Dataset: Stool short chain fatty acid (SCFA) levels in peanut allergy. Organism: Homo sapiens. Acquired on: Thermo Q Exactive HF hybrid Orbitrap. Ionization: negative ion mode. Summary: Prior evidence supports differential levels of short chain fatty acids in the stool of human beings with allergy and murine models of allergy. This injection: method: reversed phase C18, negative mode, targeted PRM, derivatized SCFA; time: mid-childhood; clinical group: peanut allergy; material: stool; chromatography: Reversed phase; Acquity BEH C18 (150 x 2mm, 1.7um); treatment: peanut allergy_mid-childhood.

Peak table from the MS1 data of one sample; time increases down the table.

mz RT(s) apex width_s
200.9194 273 5.6e3 2
360.9750 274 7.6e3 3
178.9039 274 5.7e3 2
302.9427 274 7.2e3 5
155.0307 274 9.0e3 45
226.9007 274 7.4e3 8
354.8586 274 6.0e3 2
175.9413 274 6.0e3 7
288.9151 274 5.7e3 4
199.8993 274 1.9e4 4
359.8533 274 9.3e3 9
226.8712 274 9.1e3 32
309.9820 274 7.4e3 8
184.8893 274 7.4e3 9
344.8674 274 6.3e3 4
168.8357 274 5.8e3 2
233.9106 275 6.1e3 6
235.9907 275 2.1e4 4
174.9967 275 2.1e4 4
181.0161 275 1.0e4 4
300.9325 275 7.8e3 12
199.0222 275 7.6e3 17
166.0132 275 7.5e3 4
287.9132 275 6.8e3 10
219.8454 275 6.3e3 6
483.8551 275 6.6e3 5
187.9341 275 5.5e3 3
197.8896 276 1.1e4 61
301.8785 276 6.0e3 3
187.8607 276 1.3e4 28
160.9616 276 7.7e3 1
164.8950 276 6.6e3 8
435.8949 276 5.7e3 2
168.9056 276 1.3e4 5
383.8522 276 7.4e3 2
166.0130 276 7.0e3 5
402.8995 277 7.5e3 3
489.8721 277 7.3e3 5
278.9715 277 7.0e3 4
154.9459 277 6.5e3 3
250.9160 277 6.0e3 5
288.9150 277 5.9e3 2
261.8514 277 5.9e3 5
174.9144 277 2.3e4 3
343.8677 277 1.9e4 88
394.8425 277 6.5e3 6
168.9054 277 1.0e4 5
354.8969 277 9.2e3 13
166.9428 277 8.7e3 10
401.9262 277 7.8e3 2
411.8556 277 7.1e3 8
239.0150 277 7.0e3 14
437.8148 277 6.3e3 8
222.9063 277 6.3e3 2
246.8866 277 6.2e3 8
181.9467 277 5.6e3 6
199.9394 278 1.1e4 53
344.9797 278 7.6e3 15
209.9291 278 6.8e3 8
228.9637 278 5.4e3 3
464.8794 278 5.3e3 3
199.0973 278 5.3e3 4
189.8578 278 7.5e3 19
252.9971 278 1.9e4 100
353.8573 278 9.9e3 11
186.9336 278 7.4e3 4
237.9078 278 6.5e3 1
209.0665 278 6.3e3 3
243.0109 278 6.2e3 6
168.8357 278 6.1e3 2
277.9069 278 6.0e3 2
174.9967 278 2.3e4 4
235.9906 278 2.3e4 4
165.0187 278 5.7e3 4
201.8949 278 5.3e3 2
181.0160 279 1.1e4 4
207.9843 279 1.0e4 7
271.9249 279 8.7e3 8
310.8583 279 8.4e3 12
423.8438 279 8.0e3 5
182.9882 279 7.3e3 15
192.9708 279 6.9e3 3
401.8833 279 6.7e3 6
327.9074 279 6.5e3 3
345.8649 279 6.3e3 2
242.8876 279 5.2e3 4
363.8895 279 7.5e3 3
180.0410 279 7.3e3 9
445.8324 279 7.3e3 10
281.8554 279 6.7e3 4
260.9203 279 6.2e3 11
254.9269 279 5.7e3 2
227.9669 279 5.6e3 6
377.8582 279 1.2e4 33
282.8801 279 1.0e4 40
470.2531 279 7.4e3 3
166.0134 279 6.8e3 5
321.1210 280 5.7e3 2
199.8993 280 1.9e4 5
321.9045 280 1.2e4 78
271.9023 280 8.9e3 47
363.8766 280 7.4e3 8
344.8673 280 6.2e3 2
286.9013 280 5.8e3 3
168.9054 280 1.0e4 5
384.8630 280 7.5e3 19
309.9819 280 7.0e3 7
169.0113 280 6.5e3 6
195.9243 280 6.2e3 4
248.9098 280 6.0e3 6
161.8934 280 5.5e3 3
210.9297 280 5.2e3 2
231.8539 280 5.1e3 4
171.9405 280 5.2e3 2
242.8765 281 5.4e3 3
365.8154 281 5.3e3 3
174.9143 281 2.2e4 4
235.8616 281 2.1e4 4
429.8605 281 1.1e4 84
396.8826 281 7.8e3 17
277.9070 281 6.5e3 4
345.8650 281 5.8e3 2
254.9419 281 5.7e3 5
171.9859 281 5.4e3 2
236.9124 281 5.1e3 3
199.8994 282 1.6e4 3
352.9201 282 5.4e3 3
310.8582 282 1.1e4 7
332.9226 282 9.1e3 15
155.8735 282 8.0e3 25
389.8925 282 6.9e3 5
264.9290 282 6.8e3 2
259.9165 282 6.0e3 5
168.9197 282 5.9e3 2
394.8425 282 5.7e3 2
164.0347 282 5.3e3 4
306.8595 282 5.1e3 4
383.8522 282 7.4e3 42
199.0973 282 6.6e3 3
185.1178 282 5.5e3 2
179.0345 282 5.1e3 2
259.9199 282 1.2e4 55
180.8126 282 7.9e3 11
173.9257 282 6.8e3 5
445.0079 283 1.0e4 3
290.9717 283 8.2e3 9
226.9001 283 7.7e3 4
186.9336 283 7.1e3 3
265.9281 283 6.8e3 3
195.9068 283 6.8e3 2
201.8949 283 6.0e3 3
174.9968 283 2.4e4 4
235.9909 283 2.1e4 4
154.9275 283 1.2e4 55
181.0162 283 1.1e4 4
207.9845 283 1.1e4 4
180.9122 283 9.3e3 32
240.9248 283 6.8e3 5
168.9057 283 1.3e4 3
278.8537 283 6.6e3 9
325.9070 283 5.4e3 2
228.9637 284 5.2e3 2
199.8992 284 1.9e4 2
323.9388 284 6.6e3 9
240.9031 284 6.6e3 9
218.9999 285 8.3e3 64
427.1479 285 7.4e3 2
174.9334 285 7.1e3 12
187.9341 285 7.0e3 9
464.8795 285 6.9e3 6
273.0484 285 6.5e3 2
288.9152 285 5.9e3 3
336.8914 285 5.5e3 3
174.9145 285 2.4e4 4
235.8626 285 2.1e4 6
180.8122 285 9.5e3 7
325.8628 285 7.9e3 18
242.8769 285 5.9e3 3
363.8942 285 5.8e3 3
156.9151 285 5.7e3 4
254.9419 285 8.9e3 3
287.9132 285 7.3e3 7
210.9370 285 6.4e3 7
301.8784 285 5.8e3 4
198.9224 285 1.0e4 28
312.9359 285 9.4e3 70
189.0529 286 7.7e3 21
264.9097 286 6.8e3 1
161.8934 286 6.5e3 2
158.0145 286 6.2e3 9
181.9467 286 5.7e3 5
316.8880 286 1.6e4 21
339.9119 286 1.2e4 8
417.9259 286 1.0e4 74
489.8720 286 7.7e3 16
226.9114 286 7.6e3 14
278.9715 286 6.6e3 5
160.9616 286 6.3e3 3
437.8149 286 6.2e3 2
475.8606 286 5.6e3 4
154.9180 286 1.9e4 89
199.8993 286 1.7e4 3
190.8813 286 6.5e3 8
166.9427 286 6.4e3 2
228.9030 286 6.4e3 4
261.9201 286 6.1e3 4
236.9124 286 5.5e3 2
222.9063 286 5.4e3 3
219.8455 286 5.4e3 2
411.8821 286 5.2e3 3
401.9263 286 5.9e3 7
199.0222 286 5.8e3 2
254.9419 287 7.9e3 15
173.9257 287 5.3e3 1
373.8487 287 5.3e3 3
189.8578 287 6.7e3 12
168.9055 287 1.2e4 1
202.9608 287 8.2e3 9
226.1107 287 7.4e3 6
215.9265 287 6.6e3 4
195.9068 287 5.9e3 4
185.1179 287 5.3e3 4
184.8893 288 6.8e3 37
156.9151 288 6.0e3 19
213.8875 288 6.0e3 2
442.8950 288 5.6e3 5
314.8963 288 5.5e3 4
199.0974 288 5.1e3 3
458.8628 288 7.8e3 16
166.0137 288 7.4e3 4
345.8649 288 7.3e3 2
366.9313 288 6.6e3 2
172.8298 288 5.4e3 1
174.9967 288 2.2e4 7
235.9907 288 2.0e4 4
181.0158 288 1.1e4 5
226.9005 288 8.0e3 6
363.8895 288 6.6e3 3
186.9335 288 6.3e3 3
171.9406 288 5.9e3 3
387.8763 288 5.5e3 3
207.9843 288 9.2e3 6
190.9751 288 6.7e3 4
378.8459 288 6.2e3 3
211.9080 289 5.9e3 9
201.8949 289 5.6e3 2
278.8537 289 5.3e3 5
173.9258 289 5.2e3 3
224.0677 289 2.0e4 4
268.0580 289 1.6e4 3
225.0621 289 5.5e3 3
233.9106 289 5.5e3 3
339.9103 290 9.7e3 14
168.9054 290 9.3e3 3
182.9455 290 8.7e3 54
287.9132 290 7.6e3 6
250.9160 290 6.6e3 4
240.9248 290 6.4e3 2
209.9291 290 6.0e3 2
160.9617 290 5.5e3 2
180.0410 290 5.2e3 2
309.0848 290 1.1e4 3
237.9078 290 7.1e3 16
353.8569 290 5.6e3 3
270.9490 290 5.4e3 2
166.0130 290 5.2e3 3
352.9200 290 7.0e3 2
345.8649 290 6.6e3 11
240.9031 290 5.5e3 3
209.0665 290 5.8e3 2
337.8948 290 5.1e3 1
354.8967 291 8.9e3 10
210.9370 291 7.5e3 16
309.9820 291 5.8e3 4
261.8514 291 5.3e3 2
235.8617 291 2.0e4 4
180.9294 291 1.2e4 34
222.0885 291 7.8e3 18
394.8426 291 6.7e3 4
180.8130 291 6.6e3 3
200.9194 291 6.4e3 2
190.8812 291 6.3e3 20
169.0113 291 6.2e3 5
242.8763 291 5.6e3 3
283.9547 291 5.0e3 1
199.9211 291 6.3e3 7
363.8765 291 5.5e3 5
308.8989 291 5.1e3 2
353.8572 292 8.3e3 7
281.8554 292 6.4e3 11
166.0131 292 5.4e3 5
425.1325 292 5.4e3 2
168.9056 292 9.8e3 2
254.9268 292 7.2e3 15
373.8489 292 5.1e3 6
271.9249 292 9.3e3 29
445.8324 292 7.6e3 4
327.9074 292 6.6e3 5
363.8894 292 6.3e3 5
182.9882 292 6.3e3 11
296.0893 292 5.7e3 2
157.8624 293 6.1e3 2
226.1106 293 5.8e3 5
264.9289 293 4.9e3 2
181.0161 293 1.2e4 4
196.9467 293 9.8e3 14
190.9750 293 6.8e3 3
201.8949 293 5.9e3 2
168.9055 293 1.1e4 2
411.8556 293 7.7e3 8
199.0221 293 6.2e3 3
243.0109 293 6.1e3 15
208.0727 293 6.1e3 3
248.9098 293 5.4e3 4
256.9374 294 7.3e3 7
185.1179 294 6.1e3 3
174.9967 294 2.3e4 4
235.9907 294 2.0e4 4
207.9841 294 9.6e3 6
177.9518 294 5.6e3 1
414.8909 294 5.2e3 4
332.8606 294 6.1e3 3
180.8123 295 9.6e3 11
226.9007 295 6.9e3 6
199.8993 295 1.8e4 9
166.0136 295 7.0e3 6
260.9204 295 6.6e3 3
173.9257 295 5.4e3 7
236.9124 295 5.1e3 3
248.9190 295 2.6e4 98
405.1037 295 2.4e4 3
174.9143 295 2.4e4 6
235.8622 295 1.9e4 6
174.9979 295 1.3e4 1
235.9925 295 1.1e4 1
373.0928 295 8.4e3 3
423.8437 296 7.6e3 7
158.0145 296 7.0e3 10
384.8758 296 6.0e3 9
190.9043 296 5.2e3 3
400.1119 296 1.2e4 3
181.9171 296 8.7e3 51
226.9113 296 6.7e3 21
227.9669 296 5.9e3 12
168.9055 296 1.0e4 2
153.9812 296 5.6e3 2
411.8820 296 5.3e3 3
344.9797 297 7.1e3 3
177.9405 297 5.3e3 2
261.9202 297 5.1e3 3
339.9121 297 1.0e4 14
168.9055 297 8.9e3 3
260.9205 297 6.3e3 2
226.1107 297 5.5e3 3
240.9032 297 6.0e3 3
199.8992 298 1.5e4 4
188.8873 298 6.9e3 17
391.8888 298 8.2e3 15
242.8767 298 7.0e3 5
226.9006 298 6.8e3 6
174.9334 298 6.5e3 23
355.8622 298 6.3e3 11
264.9098 298 5.9e3 12
165.0187 298 8.6e3 51
169.0113 298 7.4e3 2
161.8934 298 6.3e3 3
233.9106 298 5.9e3 3
160.9616 298 5.4e3 5
309.9820 298 5.0e3 2
322.9048 298 1.1e4 74
193.9264 298 8.7e3 13
171.9859 298 5.6e3 8
338.8596 298 5.4e3 3
442.8950 298 5.3e3 3
222.9062 299 7.2e3 15
168.9197 299 6.3e3 3
270.0560 299 9.2e3 2
180.8129 299 7.2e3 4
389.8925 299 6.5e3 9
208.0726 299 6.1e3 2
200.9193 299 5.4e3 3
201.1130 299 4.9e3 2
394.8425 299 7.3e3 4
323.9388 299 6.7e3 14
423.8439 299 6.6e3 3
186.9336 299 6.3e3 2
157.8624 299 5.7e3 4
168.9054 300 1.0e4 3
155.0706 300 7.8e3 28
162.9819 300 6.3e3 12
225.0620 300 5.8e3 8
174.9967 300 2.3e4 6
181.0160 300 1.1e4 6
252.9037 300 1.0e4 14
207.9843 300 9.1e3 6
256.9374 300 7.0e3 10
166.0140 300 5.7e3 2
325.8628 300 8.6e3 9
302.9427 300 5.8e3 3
378.8460 300 5.7e3 9
